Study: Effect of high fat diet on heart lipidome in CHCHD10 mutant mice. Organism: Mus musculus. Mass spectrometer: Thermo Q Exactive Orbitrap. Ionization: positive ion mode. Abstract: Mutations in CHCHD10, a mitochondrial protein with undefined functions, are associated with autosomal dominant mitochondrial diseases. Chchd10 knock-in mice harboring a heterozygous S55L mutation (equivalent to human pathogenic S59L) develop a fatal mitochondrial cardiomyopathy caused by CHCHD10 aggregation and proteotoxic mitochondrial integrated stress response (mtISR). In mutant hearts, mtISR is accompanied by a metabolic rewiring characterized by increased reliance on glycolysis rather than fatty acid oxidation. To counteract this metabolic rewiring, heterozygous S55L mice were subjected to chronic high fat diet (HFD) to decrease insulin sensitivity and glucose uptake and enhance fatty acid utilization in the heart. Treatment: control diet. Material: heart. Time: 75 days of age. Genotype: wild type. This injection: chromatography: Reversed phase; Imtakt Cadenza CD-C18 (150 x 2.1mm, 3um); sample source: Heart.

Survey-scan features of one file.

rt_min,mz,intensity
1.99,576.9765,2.4e6
1.99,262.1643,2.2e6
1.99,811.0312,2.2e6
1.99,773.0757,1.9e6
1.99,561.0027,1.8e6
1.99,848.9867,1.7e6
1.99,686.0171,1.7e6
1.99,291.0692,1.7e6
1.99,626.0802,1.6e6
1.99,789.0491,1.6e6
1.99,701.9910,1.5e6
1.99,827.0050,1.5e6
1.99,458.0166,1.5e6
1.99,326.9475,1.5e6
1.99,723.9725,1.3e6
1.99,420.0139,1.3e6
1.99,376.0504,1.2e6
1.99,288.9917,1.2e6
1.99,598.9586,1.2e6
1.99,886.9424,1.2e6
1.99,432.2690,1.0e6
1.99,282.0479,9.9e5
1.99,652.8881,9.8e5
1.99,614.9323,9.8e5
1.99,545.0754,9.7e5
1.99,864.9617,9.3e5
1.99,507.1200,9.2e5
1.99,420.0605,8.8e5
1.99,475.9408,8.8e5
1.99,761.9281,8.8e5
1.99,404.0870,8.3e5
1.99,664.0362,8.3e5
1.99,562.9990,7.7e5
1.99,511.0401,7.6e5
1.99,870.9685,7.5e5
1.99,295.0466,7.4e5
1.99,833.0125,7.3e5
1.99,638.9111,7.2e5
1.99,491.9151,7.1e5
1.99,908.9230,7.1e5
1.99,739.9468,7.1e5
1.99,902.9163,6.9e5
1.99,707.9986,6.8e5
1.99,578.9732,6.8e5
1.99,273.0177,6.7e5
1.99,730.0268,6.7e5
1.99,799.8845,6.5e5
1.99,924.8975,6.5e5
1.99,545.0291,6.4e5
1.99,703.9881,6.0e5
1.99,708.0455,5.9e5
1.99,522.1196,5.9e5
1.99,725.9698,5.8e5
1.99,866.9586,5.7e5
1.99,654.8849,5.5e5
1.99,692.0720,5.5e5
1.99,795.0573,5.5e5
1.99,777.9027,5.4e5
1.99,723.1132,5.4e5
1.99,648.0619,5.3e5
1.99,264.1425,5.2e5
1.99,888.9398,5.1e5
1.99,872.9659,4.9e5
1.99,253.0318,4.8e5
1.99,974.0002,4.8e5
1.99,628.0750,4.6e5
1.99,457.0426,4.6e5
1.99,833.0592,4.4e5
1.99,855.0413,4.2e5
1.99,1039.0783,4.1e5
1.99,322.0540,4.0e5
1.99,583.0313,4.0e5
1.99,746.0014,4.0e5
1.99,926.8957,3.8e5
1.99,616.9300,3.8e5
1.99,279.1907,3.7e5
1.99,598.0982,3.7e5
1.99,600.9565,3.7e5
1.99,892.9513,3.4e5
1.99,479.1390,3.4e5
1.99,989.9753,3.4e5
1.99,589.0390,3.4e5
1.99,799.0238,3.3e5
1.99,714.0532,3.3e5
1.99,525.2846,3.1e5
1.99,329.0250,3.0e5
1.99,904.9130,3.0e5
1.99,328.9446,3.0e5
1.99,460.0140,2.9e5
1.99,1136.9716,2.7e5
1.99,648.1175,2.7e5
1.99,892.9974,2.7e5
2.00,269.0874,1.5e6
2.00,457.3011,8.7e5
2.00,523.1032,5.8e5
2.00,751.0933,5.6e5
2.00,315.1420,5.3e5
2.00,795.1063,4.8e5
2.00,914.0645,4.7e5
2.00,529.1015,4.3e5
2.00,426.1156,3.6e5
2.00,474.0681,3.6e5
2.00,1077.0333,3.3e5
2.00,848.1271,3.1e5
2.00,1099.0165,3.1e5
2.02,276.1799,3.4e6
2.04,400.1568,1.8e6
2.04,476.3058,7.4e5
2.04,269.1002,7.4e5
2.04,497.2349,4.9e5
2.04,520.3318,4.3e5
2.04,541.2610,4.1e5
2.04,564.3579,3.0e5
2.04,608.3840,2.9e5
2.06,302.1955,1.1e6
2.06,365.1564,8.7e5
2.06,409.1825,7.8e5
2.06,432.2810,6.8e5
2.06,453.2088,6.5e5
2.06,258.1695,4.5e5
2.08,388.2533,7.0e5
2.08,344.2272,6.2e5
2.08,321.1302,5.1e5
2.10,260.1851,4.4e5
2.10,300.2009,3.1e5
2.10,316.2112,3.0e5
2.10,277.1042,3.0e5
2.12,298.0962,7.9e5
2.12,258.0734,3.9e5
2.12,361.1385,3.0e5
2.16,317.0926,3.3e5
2.18,298.2007,1.5e6
2.20,330.2269,9.9e5
2.22,286.2007,1.6e6
2.22,310.2007,1.3e6
2.22,558.3478,3.0e5
2.24,331.2044,3.3e5
2.28,288.2164,4.0e5
2.30,615.4028,3.2e5
2.42,399.1439,7.1e5
2.54,358.2583,3.0e6
2.56,314.2321,1.2e6
2.58,282.1462,2.8e6
2.58,266.1723,6.5e5
2.68,316.2479,5.1e5
2.78,384.2738,1.9e6
2.93,266.1513,2.7e6
2.93,271.2263,3.2e5
2.95,368.2791,5.4e6
2.95,273.2531,4.9e5
2.95,511.2234,4.3e5
2.95,250.1774,3.6e5
3.01,388.3054,3.1e5
3.07,453.3680,1.4e6
3.07,509.3348,8.2e5
3.07,493.3607,3.1e5
3.19,583.2543,4.3e5
3.23,342.2632,1.4e6
3.27,505.4103,4.1e5
3.29,449.3476,4.4e6
3.29,768.5363,1.3e6
3.29,394.2682,8.5e5
3.29,327.0073,8.2e5
3.29,414.2141,7.6e5
3.29,751.5094,5.6e5
3.29,435.3320,3.7e5
3.29,491.3943,3.3e5
3.29,773.4914,3.1e5
3.31,329.0043,6.8e5
3.31,291.1919,3.6e5
3.31,331.0014,3.5e5
3.31,398.2403,3.4e5
3.39,412.3047,4.4e6
3.39,583.2800,5.0e5
3.45,344.2788,1.9e6
3.53,583.2542,1.5e6
3.55,343.2949,4.0e5
3.57,409.3417,6.4e5
3.60,437.3730,4.5e5
3.60,382.2945,4.5e5
3.62,302.2143,5.2e5
3.68,288.2528,1.7e6
3.70,256.2267,3.6e5
3.74,425.1482,8.0e5
3.76,387.1925,2.2e6
3.76,432.2502,1.2e6
3.76,488.3129,2.7e5
3.76,409.1743,2.7e5
3.90,370.2948,2.0e6
3.90,438.3210,3.4e5
3.96,539.2547,8.2e5
3.96,585.2964,4.1e5
3.98,430.2735,1.6e6
4.00,423.3574,2.9e6
4.00,445.3395,5.9e5
4.00,461.3134,3.5e5
4.15,392.2538,1.2e6
4.15,493.3743,8.0e5
4.17,396.3104,7.1e5
4.27,583.2545,3.8e5
4.29,565.2702,3.2e5
4.31,570.2822,1.8e6
4.31,478.3212,1.7e6
4.33,566.3236,2.7e5
4.35,611.3120,4.2e5
4.37,370.2947,2.5e6
4.42,542.3235,2.7e5
4.44,440.3363,3.5e6
4.44,464.3364,1.1e6
4.44,665.2663,4.1e5
4.46,361.2730,3.5e6
4.46,621.3025,2.8e6
4.46,643.2845,1.5e6
4.46,603.2920,1.1e6
4.46,638.3290,6.2e5
4.46,280.2630,4.2e5
4.46,659.2537,3.6e5
4.46,298.2735,2.8e5
4.48,481.4106,4.1e5
4.50,459.3548,3.1e6
4.50,538.4935,1.3e6
4.50,475.3289,1.3e6
4.50,482.4306,7.1e5
4.50,524.4780,6.5e5
4.50,420.3464,5.1e5
4.50,495.4261,2.7e5
4.56,337.2731,5.2e5
4.56,597.3027,3.3e5
4.62,490.3522,3.8e5
4.70,372.3101,5.4e6
4.70,468.3081,4.4e5
4.76,288.2529,3.5e6
4.76,518.3238,2.4e6
4.76,310.2349,1.2e6
4.78,396.3104,2.2e6
4.78,436.3417,3.1e5
4.80,567.2863,4.1e5
4.91,565.2701,8.2e5
4.91,314.3049,2.7e5
4.95,466.3523,8.1e5
4.97,337.2731,6.1e5
4.99,494.3233,2.5e6
5.01,468.3077,3.1e6
5.01,1135.6706,9.9e5
5.01,550.3267,5.6e5
5.01,1157.6524,5.5e5
5.01,675.2991,5.2e5
5.01,446.3255,4.7e5
5.01,451.3886,4.3e5
5.03,652.2917,4.9e5
5.03,363.2885,3.9e5
5.03,710.2782,3.8e5
5.03,658.3083,3.6e5
5.05,398.3257,4.1e6
5.05,422.3255,1.8e6
5.05,568.3016,5.1e5
5.06,800.5709,3.8e5
5.12,756.5450,6.0e5
5.15,572.2970,4.4e5
5.17,332.3303,5.8e5
5.17,655.3149,3.5e5
5.19,258.2785,2.7e5
5.20,712.5194,9.9e5
5.20,340.3202,5.4e5
5.22,606.2944,2.4e6
5.22,1111.6697,6.7e5
5.22,646.5502,5.2e5
5.22,592.3279,3.5e5
5.22,632.2263,2.8e5
5.24,582.2943,5.7e6
5.24,596.3334,4.7e6
5.24,385.2727,2.8e6
5.24,1051.5766,1.7e6
5.24,564.2485,1.5e6
5.24,570.2558,1.0e6
5.24,1069.6234,9.4e5
5.24,1087.6703,7.9e5
5.24,1091.6051,7.4e5
5.24,1073.5577,6.8e5
5.24,1115.6034,3.9e5
5.24,618.3153,3.6e5
5.24,586.2290,3.0e5
5.26,516.3053,1.6e6
5.26,668.4928,1.3e6
5.26,532.2795,7.6e5
5.26,353.2678,3.4e5
5.28,613.3266,4.8e5
5.30,710.5039,3.5e5
5.32,424.3411,4.9e6
5.32,567.2855,1.7e6
5.32,624.4665,1.3e6
5.32,486.3785,4.1e5
5.32,589.2663,3.8e5
5.36,627.2980,4.0e5
5.36,1039.6700,3.9e5
5.36,666.4771,3.7e5
5.36,1061.6523,3.1e5
5.36,1045.6236,2.8e5
5.36,408.2485,2.7e5
5.38,558.2945,4.3e6
5.38,512.3343,6.0e5
5.40,492.3674,1.3e6
5.40,592.3364,1.3e6
5.40,580.4404,8.7e5
5.40,399.2497,6.4e5
5.40,608.3104,6.3e5
5.40,482.3237,2.9e5
5.42,366.3359,8.7e5
5.42,610.3490,5.1e5
5.42,1027.5767,2.9e5
5.44,524.2739,2.4e6
5.44,572.3337,1.6e6
5.44,361.2729,1.1e6
5.44,546.2560,5.6e5
5.44,540.2489,4.8e5
5.44,622.4522,3.8e5
5.44,279.1584,3.0e5
5.44,354.3359,2.8e5
5.44,394.3285,2.8e5
5.46,554.2868,3.7e6
5.46,452.2761,1.0e6
5.46,576.2688,6.3e5
5.46,536.4152,5.5e5
5.48,465.4045,1.1e6
5.48,578.4255,2.8e5
5.50,338.2294,2.7e5
5.52,282.2785,4.6e6
5.52,300.2891,2.9e6
5.52,639.3428,1.3e6
5.52,655.3154,4.4e5
5.52,281.2945,3.7e5
5.52,661.3249,2.9e5
5.54,573.3026,3.7e5
5.56,478.2921,3.7e6
5.56,593.3008,1.6e6
5.56,1039.6697,1.1e6
5.56,337.2729,5.8e5
5.56,610.3081,4.7e5
5.56,1061.6518,4.3e5
5.56,604.2906,3.3e5
5.56,430.3520,3.3e5
5.56,502.3258,3.0e5
5.58,528.3081,1.7e6
5.58,352.3202,8.4e5
5.58,470.3852,8.1e5
5.58,370.3309,7.1e5
5.58,392.3127,7.1e5
5.58,548.3336,6.7e5
5.58,627.2985,5.5e5
5.58,502.3292,5.4e5
5.58,598.3487,4.9e5
5.58,408.2868,3.5e5
5.58,615.2835,3.4e5
5.58,415.3888,3.3e5
5.58,662.2797,3.0e5
5.58,335.2938,2.9e5
5.60,295.2263,4.3e5
5.60,277.2156,3.0e5
5.62,450.3570,7.4e5
5.64,482.3235,3.2e6
5.64,569.3016,9.7e5
5.64,530.2865,8.3e5
5.66,284.3306,2.3e6
5.66,348.2888,2.8e5
5.68,372.3466,4.6e5
5.68,581.3076,4.4e5
5.68,394.3287,4.4e5
5.68,354.3360,3.2e5
5.70,584.3109,3.6e5
5.70,619.3167,3.3e5
5.70,599.3182,2.8e5
5.72,592.3365,2.4e6
5.72,298.3462,1.5e6
5.72,608.3103,9.2e5
5.72,268.1035,4.0e5
5.72,562.3492,3.1e5
5.74,478.2921,6.0e6
5.74,339.2888,1.2e6
5.74,500.2740,1.1e6
5.74,760.5832,5.9e5
5.74,810.5988,5.3e5
5.74,758.5681,4.6e5
5.74,786.5989,4.5e5
5.74,782.5675,4.5e5
5.74,533.2842,4.3e5
5.74,511.3028,3.7e5
5.74,522.2562,3.1e5
5.74,807.5717,2.9e5
5.76,596.3702,2.0e6
5.76,645.3324,1.5e6
5.76,667.3142,4.2e5
5.76,800.5719,3.9e5
5.76,902.8148,3.3e5
5.76,876.7994,3.0e5
5.76,556.3028,2.9e5
5.76,474.3574,2.8e5
5.78,324.2891,2.8e5
5.80,485.2869,2.0e6
5.80,467.2764,1.9e6
5.80,507.2691,1.6e6
